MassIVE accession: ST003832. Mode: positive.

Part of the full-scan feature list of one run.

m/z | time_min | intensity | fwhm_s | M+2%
270.073 | 7.29 | 2.7e5 | 7 | -
290.111 | 7.29 | 2.3e5 | 10 | -
155.010 | 7.29 | 1.8e5 | 12 | -
116.037 | 7.29 | 1.4e5 | 31 | -
189.123 | 7.29 | 1.4e5 | 13 | -
417.079 | 7.29 | 9.8e4 | 15 | -
176.055 | 7.29 | 9.4e4 | 16 | -
310.076 | 7.29 | 7.1e4 | 25 | -
158.081 | 7.29 | 5.5e4 | 22 | -
562.118 | 7.29 | 4.6e4 | 10 | -
176.092 | 7.31 | 2.5e5 | 18 | -
544.131 | 7.31 | 9.3e4 | 19 | -
440.058 | 7.31 | 7.6e4 | 19 | -
236.057 | 7.31 | 7.2e4 | 15 | -
385.016 | 7.31 | 6.0e4 | 7 | -
289.055 | 7.31 | 5.3e4 | 10 | -
528.135 | 7.34 | 2.4e5 | 12 | -
587.195 | 7.34 | 1.2e5 | 12 | -
356.121 | 7.34 | 8.9e4 | 9 | -
463.086 | 7.34 | 8.0e4 | 45 | -
400.065 | 7.34 | 5.9e4 | 15 | -
232.129 | 7.34 | 5.9e4 | 10 | -
419.079 | 7.34 | 5.6e4 | 16 | -
118.050 | 7.34 | 4.7e4 | 41 | -
538.162 | 7.36 | 2.8e5 | 13 | -
119.049 | 7.36 | 2.5e5 | 13 | -
648.199 | 7.36 | 1.5e5 | 12 | -
630.188 | 7.36 | 1.4e5 | 10 | -
133.032 | 7.36 | 1.4e5 | 18 | -
577.168 | 7.36 | 1.2e5 | 10 | -
469.036 | 7.36 | 1.2e5 | 13 | -
192.099 | 7.36 | 1.0e5 | 6 | -
366.148 | 7.36 | 1.0e5 | 10 | -
444.104 | 7.36 | 9.2e4 | 24 | -
289.114 | 7.36 | 7.8e4 | 15 | -
456.162 | 7.36 | 5.8e4 | 12 | -
166.086 | 7.36 | 4.4e4 | 9 | -
447.054 | 7.39 | 5.0e5 | 41 | -
123.044 | 7.39 | 4.4e5 | 13 | -
150.076 | 7.39 | 1.9e5 | 24 | -
606.147 | 7.39 | 1.4e5 | 13 | -
142.096 | 7.39 | 1.2e5 | 12 | -
130.159 | 7.39 | 1.2e5 | 83 | -
620.162 | 7.39 | 1.1e5 | 12 | -
638.174 | 7.39 | 7.9e4 | 9 | -
118.065 | 7.39 | 6.2e4 | 15 | -
184.060 | 7.39 | 6.0e4 | 29 | -
223.107 | 7.39 | 5.9e4 | 9 | -
598.163 | 7.39 | 5.6e4 | 7 | -
537.165 | 7.39 | 5.4e4 | 48 | -
174.998 | 7.39 | 5.0e4 | 7 | -
480.115 | 7.39 | 4.3e4 | 13 | -
214.099 | 7.39 | 4.0e4 | 10 | -
127.076 | 7.41 | 5.0e5 | 13 | -
122.082 | 7.41 | 2.9e5 | 13 | -
616.173 | 7.41 | 1.9e5 | 10 | -
194.113 | 7.41 | 1.3e5 | 10 | -
446.058 | 7.41 | 1.3e5 | 18 | -
347.096 | 7.41 | 1.2e5 | 22 | -
429.043 | 7.41 | 8.4e4 | 30 | -
91.054 | 7.41 | 5.4e4 | 13 | -
230.066 | 7.41 | 4.7e4 | 15 | -
441.103 | 7.44 | 5.2e5 | 33 | -
156.074 | 7.44 | 3.4e5 | 13 | -
443.103 | 7.44 | 3.1e5 | 36 | -
147.044 | 7.44 | 2.9e5 | 12 | -
173.081 | 7.44 | 2.4e5 | 13 | -
229.154 | 7.44 | 2.3e5 | 16 | -
423.092 | 7.44 | 1.7e5 | 39 | -
451.136 | 7.44 | 1.3e5 | 19 | -
453.173 | 7.44 | 9.3e4 | 12 | -
129.092 | 7.44 | 7.2e4 | 13 | -
463.028 | 7.44 | 7.1e4 | 36 | -
114.072 | 7.44 | 5.8e4 | 9 | -
147.055 | 7.44 | 5.5e4 | 41 | -
324.092 | 7.44 | 5.4e4 | 31 | -
215.111 | 7.44 | 5.1e4 | 9 | -
156.066 | 7.44 | 5.0e4 | 32 | -
183.078 | 7.44 | 4.9e4 | 13 | -
343.233 | 7.44 | 4.6e4 | 12 | -
115.039 | 7.46 | 3.1e5 | 21 | -
144.096 | 7.46 | 2.3e5 | 13 | -
786.162 | 7.46 | 1.9e5 | 13 | -
153.066 | 7.46 | 1.4e5 | 15 | -
367.049 | 7.46 | 1.1e5 | 26 | -
233.134 | 7.46 | 9.5e4 | 13 | -
237.169 | 7.46 | 6.0e4 | 57 | -
138.091 | 7.46 | 5.7e4 | 67 | -
273.038 | 7.46 | 5.4e4 | 15 | -
231.124 | 7.46 | 4.7e4 | 32 | -
413.107 | 7.46 | 4.3e4 | 18 | -
87.055 | 7.46 | 4.0e4 | 7 | -
235.038 | 7.49 | 8.4e4 | 10 | -
301.031 | 7.49 | 7.9e4 | 21 | -
72.044 | 7.49 | 5.3e4 | 22 | -
171.077 | 7.51 | 4.6e5 | 15 | -
308.133 | 7.51 | 3.8e5 | 27 | -
138.076 | 7.51 | 1.5e5 | 42 | -
366.138 | 7.51 | 1.5e5 | 29 | -
380.155 | 7.51 | 6.2e4 | 24 | -
170.118 | 7.51 | 5.6e4 | 57 | -
161.092 | 7.51 | 5.6e4 | 38 | -
496.146 | 7.51 | 5.1e4 | 15 | -
499.066 | 7.51 | 4.8e4 | 15 | -
383.150 | 7.51 | 4.4e4 | 13 | -
148.097 | 7.54 | 1.6e5 | 14 | -
197.044 | 7.54 | 1.0e5 | 22 | -
227.055 | 7.54 | 1.0e5 | 24 | -
232.093 | 7.54 | 9.8e4 | 37 | -
289.072 | 7.54 | 7.8e4 | 27 | -
75.055 | 7.54 | 6.2e4 | 76 | -
142.086 | 7.54 | 6.2e4 | 61 | -
208.154 | 7.54 | 5.7e4 | 52 | -
215.102 | 7.54 | 4.7e4 | 15 | -
147.022 | 7.54 | 3.9e4 | 32 | -
377.088 | 7.56 | 1.1e5 | 30 | -
304.150 | 7.56 | 4.9e4 | 21 | -
389.118 | 7.59 | 3.8e5 | 24 | -
322.076 | 7.59 | 1.0e5 | 20 | -
386.168 | 7.59 | 8.9e4 | 27 | -
160.097 | 7.59 | 8.9e4 | 35 | -
264.155 | 7.59 | 7.6e4 | 12 | -
500.082 | 7.59 | 4.9e4 | 17 | -
101.023 | 7.59 | 4.4e4 | 21 | -
122.096 | 7.61 | 3.4e5 | 114 | -
319.063 | 7.61 | 1.3e5 | 45 | -
188.092 | 7.61 | 1.2e5 | 17 | -
170.081 | 7.61 | 1.0e5 | 20 | -
119.034 | 7.61 | 9.9e4 | 26 | -
492.096 | 7.61 | 7.0e4 | 15 | -
130.061 | 7.61 | 6.7e4 | 54 | -
147.088 | 7.61 | 6.2e4 | 11 | -
328.123 | 7.61 | 6.1e4 | 14 | -
514.078 | 7.61 | 5.8e4 | 18 | -
207.124 | 7.61 | 5.5e4 | 58 | -
130.086 | 7.61 | 5.1e4 | 32 | -
163.075 | 7.61 | 5.1e4 | 41 | -
232.129 | 7.61 | 4.7e4 | 17 | -
270.108 | 7.61 | 4.1e4 | 8 | -
323.108 | 7.64 | 3.2e5 | 23 | -
166.086 | 7.64 | 4.9e4 | 27 | -
176.113 | 7.64 | 4.8e4 | 18 | -
351.102 | 7.66 | 2.0e5 | 15 | -
177.062 | 7.66 | 1.8e5 | 11 | -
423.105 | 7.66 | 4.0e4 | 29 | -
422.158 | 7.66 | 4.0e4 | 26 | -
253.103 | 7.69 | 5.1e5 | 21 | -
204.098 | 7.69 | 1.8e5 | 14 | -
280.135 | 7.69 | 9.6e4 | 23 | -
164.067 | 7.69 | 8.5e4 | 39 | -
162.105 | 7.69 | 5.6e4 | 12 | -
152.047 | 7.69 | 4.5e4 | 54 | -
344.058 | 7.69 | 4.4e4 | 14 | -
364.116 | 7.71 | 3.5e5 | 12 | -
74.096 | 7.71 | 2.4e5 | 76 | -
252.009 | 7.71 | 1.2e5 | 21 | -
235.128 | 7.71 | 9.3e4 | 17 | -
302.136 | 7.71 | 8.7e4 | 12 | -
329.122 | 7.71 | 7.7e4 | 23 | -
164.143 | 7.71 | 5.5e4 | 51 | -
246.108 | 7.71 | 5.3e4 | 18 | -
210.112 | 7.71 | 5.3e4 | 18 | -
186.124 | 7.71 | 5.2e4 | 41 | -
449.337 | 7.71 | 4.4e4 | 12 | -
459.126 | 7.74 | 1.6e5 | 42 | -
150.128 | 7.74 | 8.0e4 | 57 | -
95.060 | 7.74 | 6.0e4 | 52 | -
160.060 | 7.74 | 4.8e4 | 32 | -
582.146 | 7.74 | 4.3e4 | 18 | -
311.108 | 7.76 | 1.7e5 | 27 | -
163.133 | 7.76 | 5.9e4 | 66 | -
261.083 | 7.79 | 3.1e5 | 12 | -
277.089 | 7.79 | 2.8e5 | 18 | -
294.132 | 7.79 | 2.4e5 | 15 | -
331.137 | 7.79 | 2.2e5 | 21 | -
325.123 | 7.79 | 2.0e5 | 21 | -
464.081 | 7.79 | 1.9e5 | 38 | -
257.026 | 7.79 | 1.1e5 | 18 | -
209.048 | 7.79 | 9.9e4 | 24 | -
402.075 | 7.79 | 9.8e4 | 11 | -
272.134 | 7.79 | 6.5e4 | 28 | -
486.063 | 7.79 | 5.9e4 | 37 | -
231.061 | 7.79 | 5.2e4 | 29 | -
247.057 | 7.79 | 5.1e4 | 11 | -
147.092 | 7.79 | 5.1e4 | 36 | -
160.133 | 7.79 | 4.7e4 | 48 | -
231.108 | 7.81 | 5.2e5 | 17 | -
376.084 | 7.81 | 5.1e5 | 51 | -
277.102 | 7.81 | 3.5e5 | 56 | -
218.113 | 7.81 | 3.5e5 | 14 | -
354.128 | 7.81 | 2.0e5 | 15 | -
211.011 | 7.81 | 1.6e5 | 15 | -
276.118 | 7.81 | 1.5e5 | 15 | -
296.148 | 7.81 | 1.3e5 | 14 | -
190.082 | 7.81 | 1.3e5 | 18 | -
367.084 | 7.81 | 1.2e5 | 11 | -
222.043 | 7.81 | 1.2e5 | 17 | -
224.059 | 7.81 | 8.3e4 | 24 | -
322.124 | 7.81 | 8.0e4 | 17 | -
400.095 | 7.81 | 5.4e4 | 14 | -
388.067 | 7.81 | 4.7e4 | 14 | -
364.156 | 7.84 | 2.6e5 | 15 | -
236.064 | 7.84 | 1.3e5 | 14 | -
290.134 | 7.84 | 1.2e5 | 12 | -
183.077 | 7.84 | 5.1e4 | 6 | -
789.617 | 7.84 | 4.7e4 | 15 | -
274.187 | 7.84 | 4.6e4 | 8 | -
207.017 | 7.84 | 4.5e4 | 21 | -
378.113 | 7.86 | 3.9e5 | 20 | -
230.113 | 7.86 | 2.9e5 | 18 | -
201.087 | 7.86 | 2.7e5 | 12 | -
106.086 | 7.86 | 1.4e5 | 24 | -
236.014 | 7.86 | 8.8e4 | 23 | -
385.128 | 7.89 | 2.2e5 | 12 | 37
252.107 | 7.91 | 4.3e5 | 63 | -
205.191 | 7.91 | 1.9e5 | 90 | -
379.098 | 7.91 | 8.1e4 | 36 | -
230.186 | 7.91 | 6.6e4 | 27 | -
331.113 | 7.91 | 6.3e4 | 16 | -
255.008 | 7.91 | 6.0e4 | 37 | -
493.097 | 7.91 | 3.9e4 | 11 | -
338.101 | 7.94 | 8.4e4 | 12 | -
275.074 | 7.94 | 6.7e4 | 37 | -
158.092 | 7.94 | 5.6e4 | 15 | -
175.035 | 7.94 | 5.5e4 | 18 | -
228.232 | 7.94 | 5.1e4 | 49 | -
193.083 | 7.94 | 4.5e4 | 9 | -
150.027 | 7.94 | 4.0e4 | 21 | -
167.053 | 7.96 | 7.4e4 | 6 | -
156.077 | 7.96 | 4.8e4 | 9 | -
174.998 | 7.96 | 4.5e4 | 32 | -
344.115 | 7.99 | 1.1e5 | 12 | -
172.058 | 7.99 | 9.2e4 | 10 | -
117.068 | 7.99 | 6.7e4 | 9 | -
392.058 | 7.99 | 5.3e4 | 33 | -
146.081 | 7.99 | 5.2e4 | 18 | -
368.098 | 7.99 | 5.1e4 | 23 | -
163.108 | 8.01 | 2.3e5 | 15 | -
178.123 | 8.01 | 1.6e5 | 52 | -
245.126 | 8.01 | 1.3e5 | 18 | -
218.987 | 8.01 | 8.4e4 | 15 | -
116.038 | 8.01 | 7.1e4 | 18 | -
377.118 | 8.01 | 6.5e4 | 42 | -
174.071 | 8.04 | 1.7e5 | 13 | -
171.070 | 8.04 | 1.6e5 | 13 | -
74.023 | 8.04 | 1.5e5 | 13 | -
261.108 | 8.04 | 1.0e5 | 21 | -
153.040 | 8.04 | 8.2e4 | 15 | -
188.035 | 8.04 | 7.6e4 | 10 | -
212.083 | 8.04 | 7.5e4 | 13 | -
314.991 | 8.04 | 4.8e4 | 6 | -
77.027 | 8.06 | 2.5e5 | 13 | -
173.066 | 8.06 | 2.1e5 | 13 | -
158.154 | 8.06 | 1.9e5 | 64 | -
224.128 | 8.06 | 1.4e5 | 132 | -
592.994 | 8.06 | 1.4e5 | 12 | -
279.045 | 8.06 | 1.3e5 | 16 | -
116.067 | 8.06 | 1.2e5 | 19 | -
78.036 | 8.06 | 1.1e5 | 12 | -
167.053 | 8.06 | 1.0e5 | 9 | -
312.996 | 8.06 | 9.6e4 | 15 | -
156.039 | 8.06 | 9.0e4 | 16 | -
107.065 | 8.06 | 7.4e4 | 10 | -
116.104 | 8.06 | 6.2e4 | 15 | -
401.950 | 8.06 | 6.1e4 | 10 | -
449.336 | 8.06 | 5.4e4 | 12 | -
301.052 | 8.06 | 5.4e4 | 40 | -
156.077 | 8.06 | 4.9e4 | 9 | -
377.140 | 8.06 | 4.8e4 | 9 | -
277.199 | 8.06 | 4.4e4 | 12 | -
442.977 | 8.09 | 3.5e5 | 13 | -
231.145 | 8.09 | 1.1e5 | 16 | -
575.967 | 8.09 | 8.8e4 | 12 | -
236.150 | 8.09 | 8.6e4 | 19 | -
247.079 | 8.09 | 8.1e4 | 15 | -
75.026 | 8.09 | 7.0e4 | 9 | -
316.063 | 8.09 | 6.9e4 | 18 | -
383.153 | 8.09 | 6.3e4 | 15 | -
246.021 | 8.09 | 6.0e4 | 9 | -
173.059 | 8.09 | 4.9e4 | 9 | -
193.002 | 8.09 | 4.2e4 | 25 | -
810.132 | 8.11 | 3.3e5 | 13 | 19
409.125 | 8.11 | 1.3e5 | 28 | -
229.043 | 8.11 | 1.2e5 | 18 | -
244.129 | 8.11 | 8.0e4 | 18 | -
225.048 | 8.11 | 8.0e4 | 9 | -
173.073 | 8.11 | 7.6e4 | 12 | -
406.131 | 8.11 | 7.5e4 | 9 | -
224.113 | 8.11 | 7.4e4 | 13 | -
144.096 | 8.11 | 5.7e4 | 6 | -
223.100 | 8.11 | 5.6e4 | 40 | -
123.099 | 8.11 | 4.8e4 | 45 | -
361.123 | 8.14 | 1.1e5 | 16 | -
474.164 | 8.14 | 9.5e4 | 18 | -
123.040 | 8.14 | 7.6e4 | 43 | -
250.987 | 8.14 | 5.8e4 | 57 | -
137.035 | 8.16 | 3.7e5 | 12 | -
247.128 | 8.16 | 3.2e5 | 21 | -
361.207 | 8.16 | 9.0e4 | 15 | -
352.087 | 8.16 | 5.9e4 | 15 | -
167.045 | 8.19 | 4.7e5 | 13 | -
191.105 | 8.19 | 2.5e5 | 39 | -
326.088 | 8.19 | 2.1e5 | 16 | -
279.118 | 8.19 | 1.4e5 | 22 | -
414.104 | 8.19 | 1.3e5 | 21 | -
216.050 | 8.19 | 1.2e5 | 13 | -
384.150 | 8.19 | 1.1e5 | 19 | -
347.088 | 8.19 | 9.4e4 | 9 | -
177.088 | 8.19 | 9.4e4 | 16 | -
392.107 | 8.19 | 9.3e4 | 12 | -
378.083 | 8.19 | 8.3e4 | 18 | -
331.044 | 8.19 | 7.3e4 | 22 | -
178.159 | 8.19 | 7.2e4 | 66 | -
93.021 | 8.19 | 7.2e4 | 43 | -
126.066 | 8.19 | 4.4e4 | 21 | -
336.092 | 8.21 | 2.5e5 | 19 | -
98.984 | 8.21 | 2.3e5 | 6 | -
472.168 | 8.21 | 1.3e5 | 12 | -
410.128 | 8.21 | 1.3e5 | 37 | -
138.079 | 8.21 | 1.1e5 | 15 | -
168.077 | 8.21 | 8.7e4 | 13 | -
280.115 | 8.21 | 8.3e4 | 10 | -
462.140 | 8.21 | 8.2e4 | 10 | -
167.034 | 8.21 | 6.0e4 | 13 | -
176.113 | 8.21 | 5.9e4 | 15 | -
362.071 | 8.21 | 5.7e4 | 21 | -
156.066 | 8.21 | 5.4e4 | 16 | -
214.071 | 8.24 | 2.1e5 | 16 | -
321.092 | 8.24 | 1.9e5 | 21 | -
279.092 | 8.24 | 4.4e4 | 10 | -
441.118 | 8.26 | 2.0e5 | 16 | -
438.158 | 8.26 | 1.2e5 | 9 | -
213.015 | 8.26 | 1.2e5 | 9 | -
259.113 | 8.26 | 9.6e4 | 12 | -
292.066 | 8.26 | 9.1e4 | 22 | -
311.028 | 8.26 | 8.0e4 | 10 | -
160.060 | 8.26 | 7.8e4 | 19 | -
410.041 | 8.26 | 7.5e4 | 13 | -
440.120 | 8.26 | 6.4e4 | 30 | -
186.076 | 8.29 | 4.6e5 | 12 | -
305.110 | 8.29 | 4.2e5 | 12 | -
378.113 | 8.29 | 3.4e5 | 16 | -
442.116 | 8.29 | 3.2e5 | 15 | -
294.081 | 8.29 | 2.5e5 | 28 | -
279.070 | 8.29 | 2.5e5 | 18 | -
232.081 | 8.29 | 2.3e5 | 40 | -
295.050 | 8.29 | 2.2e5 | 13 | -
178.071 | 8.29 | 2.1e5 | 15 | -
140.071 | 8.29 | 2.1e5 | 13 | -
366.116 | 8.29 | 1.9e5 | 25 | -
212.105 | 8.29 | 1.5e5 | 18 | -
411.104 | 8.29 | 1.3e5 | 13 | -
390.084 | 8.29 | 1.2e5 | 12 | -
336.076 | 8.29 | 1.1e5 | 12 | -
340.104 | 8.29 | 1.1e5 | 7 | -
407.039 | 8.29 | 1.0e5 | 7 | -
273.107 | 8.29 | 9.7e4 | 13 | -
259.092 | 8.29 | 9.2e4 | 19 | -
297.039 | 8.29 | 8.4e4 | 7 | -
171.029 | 8.29 | 8.2e4 | 16 | -
155.010 | 8.29 | 8.2e4 | 12 | -
408.107 | 8.29 | 8.0e4 | 13 | -
334.982 | 8.29 | 7.7e4 | 7 | -
450.090 | 8.29 | 7.2e4 | 6 | -
238.092 | 8.29 | 7.1e4 | 25 | -
290.123 | 8.29 | 6.9e4 | 25 | -
215.102 | 8.29 | 6.6e4 | 9 | -
140.011 | 8.29 | 6.5e4 | 9 | -
335.085 | 8.29 | 6.1e4 | 6 | -
471.126 | 8.29 | 5.9e4 | 15 | -
352.054 | 8.29 | 5.9e4 | 10 | -
339.120 | 8.29 | 5.8e4 | 9 | -
264.088 | 8.29 | 5.5e4 | 12 | -
242.087 | 8.29 | 5.2e4 | 13 | -
353.118 | 8.29 | 5.1e4 | 13 | -
177.051 | 8.29 | 4.7e4 | 9 | -
319.009 | 8.31 | 4.0e5 | 12 | -
413.062 | 8.31 | 3.7e5 | 18 | -
227.102 | 8.31 | 2.8e5 | 24 | -
276.071 | 8.31 | 1.8e5 | 32 | -
220.081 | 8.31 | 1.6e5 | 52 | -
328.087 | 8.31 | 1.5e5 | 10 | -
297.027 | 8.31 | 1.5e5 | 10 | -
202.071 | 8.31 | 1.3e5 | 29 | -
369.094 | 8.31 | 8.5e4 | 16 | -
429.022 | 8.31 | 7.5e4 | 9 | -
356.117 | 8.31 | 7.4e4 | 16 | -
142.050 | 8.31 | 6.0e4 | 21 | -
315.037 | 8.31 | 6.0e4 | 9 | -
514.137 | 8.31 | 5.5e4 | 13 | -
376.134 | 8.31 | 5.1e4 | 45 | -
332.063 | 8.33 | 4.0e5 | 12 | -
438.100 | 8.33 | 1.6e5 | 16 | -
263.057 | 8.33 | 1.6e5 | 13 | -
280.070 | 8.33 | 1.3e5 | 12 | -
119.034 | 8.33 | 1.2e5 | 25 | -
471.113 | 8.33 | 1.1e5 | 9 | -
458.076 | 8.33 | 1.1e5 | 10 | -
382.114 | 8.33 | 1.1e5 | 15 | -
129.035 | 8.33 | 9.9e4 | 12 | -
